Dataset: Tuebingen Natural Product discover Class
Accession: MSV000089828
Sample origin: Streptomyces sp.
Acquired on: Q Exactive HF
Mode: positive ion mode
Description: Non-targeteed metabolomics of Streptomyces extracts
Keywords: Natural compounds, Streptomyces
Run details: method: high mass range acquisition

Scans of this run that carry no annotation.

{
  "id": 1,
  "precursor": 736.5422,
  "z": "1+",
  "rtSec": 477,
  "Mz": [57.071, 74.097, 327.077, 383.140, 439.202, 495.265, 551.328, 607.391, 663.454],
  "abundance": [13, 100, 2, 5, 7, 11, 6, 3, 1]
}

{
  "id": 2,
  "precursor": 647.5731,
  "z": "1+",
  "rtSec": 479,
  "Mz": [57.071, 69.071, 81.070, 95.086, 97.102, 170.030, 210.163, 219.005, 219.032, 303.345, 647.581],
  "abundance": [19, 6, 7, 9, 7, 6, 6, 20, 19, 9, 100]
}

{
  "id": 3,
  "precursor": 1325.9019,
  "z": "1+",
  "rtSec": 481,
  "Mz": [219.006, 303.316, 327.077, 328.082, 383.141, 384.144, 439.203, 440.205, 495.265, 496.269, 523.470, 551.328, 552.331, 607.391, 608.394, 650.650, 663.450, 664.450],
  "abundance": [14, 3, 29, 8, 42, 14, 62, 31, 100, 52, 9, 47, 31, 24, 23, 3, 7, 6]
}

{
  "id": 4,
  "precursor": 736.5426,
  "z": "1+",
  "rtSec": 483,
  "Mz": [57.071, 74.097, 327.078, 383.141, 439.203, 495.265, 551.328, 607.391],
  "abundance": [14, 100, 2, 4, 7, 11, 6, 4]
}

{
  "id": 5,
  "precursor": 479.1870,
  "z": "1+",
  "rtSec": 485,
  "Mz": [116.972, 131.000, 191.036, 194.024, 207.032, 217.052, 219.031, 232.075, 246.090, 260.106, 261.114, 274.122, 286.987, 288.137, 297.009, 451.164, 456.171, 474.183],
  "abundance": [54, 25, 79, 34, 30, 25, 28, 22, 30, 62, 24, 80, 30, 30, 21, 50, 100, 39]
}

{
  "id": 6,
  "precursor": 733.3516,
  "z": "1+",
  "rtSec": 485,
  "Mz": [57.070, 67.054, 69.070, 71.086, 81.070, 83.086, 95.086, 97.101, 109.101, 371.162, 385.178, 592.538, 733.351],
  "abundance": [2, 1, 2, 1, 2, 3, 2, 1, 2, 99, 100, 6, 14]
}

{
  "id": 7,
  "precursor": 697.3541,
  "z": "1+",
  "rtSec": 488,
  "Mz": [106.869, 205.140, 303.330, 357.148, 371.162, 381.198, 385.178, 427.054, 440.819, 545.543],
  "abundance": [6, 7, 10, 43, 100, 6, 38, 7, 6, 7]
}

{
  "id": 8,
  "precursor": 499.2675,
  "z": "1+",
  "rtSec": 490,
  "Mz": [64.075, 142.939, 207.859, 219.008, 231.806, 303.315, 380.184, 385.173, 419.315, 499.267],
  "abundance": [4, 25, 4, 22, 3, 5, 3, 4, 4, 100]
}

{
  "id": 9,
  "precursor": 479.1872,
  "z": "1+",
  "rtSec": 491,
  "Mz": [116.972, 191.036, 194.023, 202.028, 203.036, 205.052, 207.031, 217.052, 246.091, 260.107, 274.122, 286.988, 288.138, 316.169, 433.153, 451.165, 456.170, 474.181],
  "abundance": [44, 68, 35, 25, 24, 28, 32, 24, 38, 78, 78, 26, 25, 27, 28, 48, 100, 40]
}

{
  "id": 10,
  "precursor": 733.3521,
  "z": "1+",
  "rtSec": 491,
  "Mz": [57.071, 71.086, 81.071, 83.086, 95.086, 179.179, 219.142, 256.080, 303.331, 371.162, 372.163, 378.297, 383.186, 385.120, 385.178, 591.541, 592.536, 733.346],
  "abundance": [4, 3, 3, 3, 3, 2, 12, 3, 4, 92, 2, 2, 3, 3, 100, 2, 8, 13]
}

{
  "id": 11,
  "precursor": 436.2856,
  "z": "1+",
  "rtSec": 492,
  "Mz": [74.097, 116.972, 116.985, 131.000, 136.974, 161.011, 173.010, 175.026, 187.027, 189.042, 191.020, 201.017, 209.083, 219.002, 303.331, 409.112, 411.127, 431.154],
  "abundance": [50, 14, 13, 45, 24, 37, 20, 71, 35, 100, 20, 14, 16, 31, 12, 12, 32, 67]
}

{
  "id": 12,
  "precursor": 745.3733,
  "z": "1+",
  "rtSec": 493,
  "Mz": [142.938, 158.937, 219.005, 303.225, 303.324, 383.183, 385.178, 574.090, 592.949],
  "abundance": [20, 1, 8, 1, 2, 100, 48, 2, 1]
}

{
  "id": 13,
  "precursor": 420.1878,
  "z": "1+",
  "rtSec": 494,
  "Mz": [57.070, 71.086, 85.102, 86.105, 149.023, 258.994, 263.995, 277.004, 303.313, 315.219, 379.161, 397.170, 415.182, 415.247, 416.186],
  "abundance": [3, 5, 2, 2, 3, 3, 2, 10, 2, 3, 12, 15, 100, 3, 1]
}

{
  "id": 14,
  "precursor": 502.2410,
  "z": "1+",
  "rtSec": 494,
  "Mz": [84.954, 218.998, 219.024, 415.182, 433.193, 456.209],
  "abundance": [8, 27, 13, 80, 100, 8]
}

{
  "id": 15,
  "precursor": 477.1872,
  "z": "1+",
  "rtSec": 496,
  "Mz": [91.055, 95.085, 117.070, 145.102, 309.130, 311.145, 389.105, 391.099, 393.115, 395.138, 397.331, 409.113, 411.129, 413.144, 431.154, 436.159, 449.166, 454.170],
  "abundance": [6, 5, 4, 4, 5, 6, 7, 5, 10, 7, 32, 18, 50, 11, 100, 11, 31, 62]
}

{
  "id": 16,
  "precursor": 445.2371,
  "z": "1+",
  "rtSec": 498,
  "Mz": [91.058, 167.056, 214.125, 219.010, 303.334, 385.179, 397.187, 399.203, 415.195, 417.215, 417.279, 422.218, 440.233],
  "abundance": [5, 3, 2, 15, 3, 4, 4, 6, 2, 100, 4, 5, 25]
}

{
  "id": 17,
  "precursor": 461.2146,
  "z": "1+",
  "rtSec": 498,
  "Mz": [85.866, 218.985, 219.011, 267.953, 277.005, 303.312, 362.787, 379.116, 379.161, 397.172, 415.182, 415.246, 433.123, 433.193, 433.262, 438.199, 451.201, 456.213],
  "abundance": [2, 3, 8, 2, 4, 2, 2, 2, 10, 12, 100, 4, 3, 100, 2, 4, 3, 3]
}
